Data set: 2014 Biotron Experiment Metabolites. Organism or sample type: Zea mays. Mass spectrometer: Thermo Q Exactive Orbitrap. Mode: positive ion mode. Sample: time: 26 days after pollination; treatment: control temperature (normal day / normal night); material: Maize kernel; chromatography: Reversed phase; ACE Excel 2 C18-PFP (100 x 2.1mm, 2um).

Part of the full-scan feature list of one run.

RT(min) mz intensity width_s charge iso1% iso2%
8.93 89.061 1.2e5 5 - - -
8.93 90.009 9.1e4 6 - - -
8.93 319.568 8.5e4 6 - - -
8.93 99.056 6.9e5 87 - - -
8.93 82.023 4.4e5 3 - - -
8.93 168.016 3.4e5 323 - - -
8.93 438.239 2.9e5 4 1 27 -
8.94 139.018 1.1e6 286 - - -
8.94 140.055 1.7e5 15 - - -
8.95 147.044 1.2e5 3 - - -
8.95 252.157 8.2e4 5 - - -
8.95 89.507 1.3e6 3 - - -
8.96 102.533 8.7e5 241 - - -
8.96 171.542 1.2e5 4 - - -
8.96 217.999 1.1e5 201 - - -
8.97 222.076 3.6e5 4 1 12 -
8.97 244.058 3.4e5 4 1 13 -
8.97 192.055 1.1e5 4 - - -
8.98 112.520 9.4e4 4 - - -
8.98 123.551 8.8e4 8 - - -
8.98 91.028 6.3e5 7 - - -
8.98 70.013 3.4e5 3 - - -
8.99 89.507 1.3e6 2 - - -
8.99 106.029 1.9e5 211 - - -
8.99 202.144 8.2e4 4 - - -
9.00 83.518 1.4e5 2 - - -
9.00 160.568 1.0e5 17 - - -
9.01 73.532 1.4e5 6 - - -
9.02 165.042 1.7e5 216 - - -
9.02 146.500 1.2e5 91 - - -
9.02 82.020 9.6e4 3 - - -
9.02 112.520 9.3e4 4 - - -
9.04 70.013 3.9e5 5 - - -
9.04 83.518 1.5e5 1 - - -
9.04 123.551 1.0e5 7 - - -
9.04 271.115 8.6e4 4 - - -
9.05 91.028 6.3e5 5 - - -
9.05 82.020 8.3e4 2 - - -
9.05 253.177 1.7e5 4 - - -
9.06 239.089 1.3e6 4 1 11 -
9.06 217.107 3.2e5 4 - - -
9.06 169.057 1.7e5 4 2 16 -
9.06 110.519 1.8e5 204 - - -
9.07 123.546 1.2e5 35 - - -
9.07 89.507 1.3e6 5 - - -
9.07 111.520 1.9e5 300 - - -
9.07 104.532 1.8e5 180 - - -
9.07 331.209 1.5e5 6 - - -
9.08 206.115 4.0e5 4 1 10 -
9.08 171.006 1.5e5 305 - - -
9.09 184.133 2.3e5 4 - - -
9.09 296.971 9.6e4 177 - - -
9.09 112.520 8.8e4 4 - - -
9.11 70.013 3.3e5 1 - - -
9.11 99.015 1.7e5 28 - - -
9.11 73.532 1.4e5 10 - - -
9.12 89.507 1.2e6 4 - - -
9.12 210.078 1.0e5 3 2 34 -
9.12 299.149 9.5e4 5 - - -
9.13 321.131 2.9e5 4 1 17 -
9.13 129.128 2.1e5 8 - - -
9.13 83.518 1.6e5 7 - - -
9.14 123.546 9.7e4 2 - - -
9.15 221.609 8.1e4 6 2 38 -
9.15 103.532 1.1e5 4 - - -
9.15 112.520 9.9e4 2 - - -
9.16 111.541 8.9e5 281 - - -
9.16 185.024 3.9e5 269 - - -
9.16 154.013 2.0e5 174 - - -
9.16 102.057 1.5e5 17 - - -
9.16 120.045 1.0e5 31 - - -
9.16 90.009 8.5e4 4 - - -
9.16 70.013 3.7e5 4 - - -
9.17 102.061 3.2e5 6 - - -
9.17 82.020 1.2e5 3 - - -
9.18 91.025 1.0e5 1 - - -
9.19 102.006 1.4e5 7 - - -
9.19 112.520 9.4e4 5 - - -
9.20 110.522 1.1e6 106 - - -
9.21 89.507 1.3e6 1 - - -
9.21 103.032 4.8e5 61 - - -
9.21 145.123 1.1e5 7 - - -
9.21 73.532 1.3e5 2 - - -
9.22 91.028 5.8e5 5 - - -
9.23 89.507 1.3e6 2 - - -
9.23 474.604 8.6e4 6 - - -
9.23 227.591 8.1e4 2 - - -
9.23 123.551 1.1e5 13 - - -
9.24 102.013 1.3e5 12 - - -
9.24 73.532 1.1e5 2 - - -
9.24 82.020 8.6e4 2 - - -
9.26 70.013 3.5e5 5 - - -
9.26 83.518 1.5e5 4 - - -
9.26 186.019 9.2e4 242 - - -
9.27 89.507 1.2e6 2 - - -
9.27 112.520 1.1e5 4 - - -
9.27 102.046 3.2e5 3 - - -
9.28 91.028 5.7e5 2 - - -
9.28 73.532 1.5e5 5 - - -
9.28 82.023 4.5e5 20 - - -
9.28 193.555 1.0e5 5 - - -
9.29 225.076 5.3e5 5 1 14 -
9.29 207.065 2.4e5 5 1 12 -
9.29 89.507 1.4e6 3 - - -
9.30 70.013 3.5e5 7 - - -
9.30 102.008 2.7e5 7 - - -
9.30 195.065 1.0e5 5 - - -
9.30 177.127 8.9e4 5 - - -
9.30 82.020 8.6e4 4 - - -
9.31 82.023 4.5e5 6 - - -
9.31 83.518 1.5e5 2 - - -
9.32 127.112 9.3e4 9 - - -
9.34 269.136 2.4e5 13 - - -
9.34 89.507 1.2e6 3 - - -
9.34 155.060 6.6e5 4 2 15 -
9.34 91.028 6.0e5 4 - - -
9.34 175.573 2.9e5 4 2 17 -
9.34 199.131 1.3e5 5 - - -
9.34 82.020 1.0e5 3 - - -
9.35 102.061 1.9e5 2 - - -
9.35 73.532 1.3e5 3 - - -
9.36 83.518 1.4e5 2 - - -
9.37 102.046 2.9e5 4 - - -
9.38 83.518 1.4e5 1 - - -
9.38 88.510 9.7e4 7 - - -
9.38 186.149 1.9e5 13 - - -
9.38 102.056 1.3e5 8 - - -
9.38 123.551 1.0e5 5 - - -
9.39 73.532 1.2e5 2 - - -
9.39 91.028 5.4e5 2 - - -
9.40 208.131 2.9e5 14 1 15 -
9.41 99.056 6.9e5 45 - - -
9.41 82.023 4.5e5 7 - - -
9.41 83.518 1.5e5 2 - - -
9.41 102.013 1.3e5 2 - - -
9.41 102.062 3.2e5 12 - - -
9.41 82.020 1.0e5 1 - - -
9.43 70.013 3.2e5 2 - - -
9.44 81.518 5.2e5 7 - - -
9.44 123.547 1.0e5 1 - - -
9.45 102.006 2.1e5 10 - - -
9.45 83.518 1.5e5 2 - - -
9.45 112.520 9.7e4 5 - - -
9.45 70.013 3.4e5 1 - - -
9.45 91.025 1.0e5 2 - - -
9.46 91.028 5.6e5 2 - - -
9.46 183.078 1.4e5 4 - - -
9.47 70.013 3.2e5 1 - - -
9.48 83.518 1.5e5 2 - - -
9.48 91.028 5.6e5 10 - - -
9.50 191.128 1.7e5 9 - - -
9.50 90.009 8.2e4 3 - - -
9.50 101.061 1.0e5 10 - - -
9.51 89.507 1.2e6 2 - - -
9.51 266.173 8.8e4 5 - - -
9.51 250.142 1.6e5 4 - - -
9.52 91.028 4.0e5 1 - - -
9.52 73.532 1.4e5 4 - - -
9.52 251.162 9.2e5 4 1 15 -
9.52 211.169 2.5e5 4 1 14 -
9.52 83.518 1.6e5 3 - - -
9.53 180.045 1.0e5 199 - - -
9.53 89.507 1.1e6 2 - - -
9.55 119.026 1.1e5 78 - - -
9.55 83.518 1.4e5 2 - - -
9.56 89.507 1.2e6 3 - - -
9.56 82.020 9.2e4 16 - - -
9.57 213.110 6.4e5 9 - - -
9.57 123.551 1.1e5 12 - - -
9.57 99.015 1.7e5 8 - - -
9.57 305.594 1.2e5 3 2 35 -
9.58 207.065 2.0e5 12 - - -
9.59 216.160 1.5e5 4 - - -
9.59 369.118 9.2e4 8 - - -
9.59 389.251 8.7e4 6 - - -
9.59 102.062 3.0e5 5 - - -
9.59 112.520 9.1e4 8 - - -
9.59 224.162 9.1e4 4 - - -
9.59 90.009 8.6e4 2 - - -
9.60 198.149 1.1e5 5 - - -
9.60 202.180 9.8e4 4 - - -
9.60 212.586 1.5e6 3 2 17 -
9.60 195.138 1.3e6 4 1 12 -
9.60 367.173 5.2e5 4 1 16 -
9.60 225.076 1.9e5 10 - - -
9.60 228.063 1.2e5 4 - - -
9.61 233.099 1.5e6 3 2 19 -
9.61 362.217 5.5e5 4 1 22 -
9.61 135.117 2.8e5 4 - - -
9.61 429.143 1.1e5 4 - - -
9.61 206.082 1.5e5 4 - - -
9.62 82.023 4.0e5 8 - - -
9.62 73.532 1.1e5 2 - - -
9.63 83.518 1.7e5 12 - - -
9.64 70.013 3.2e5 4 - - -
9.64 123.546 9.9e4 1 - - -
9.65 90.507 1.7e5 26 - - -
9.65 208.061 1.6e5 31 - - -
9.66 102.012 1.4e5 4 - - -
9.67 88.510 9.4e4 12 - - -
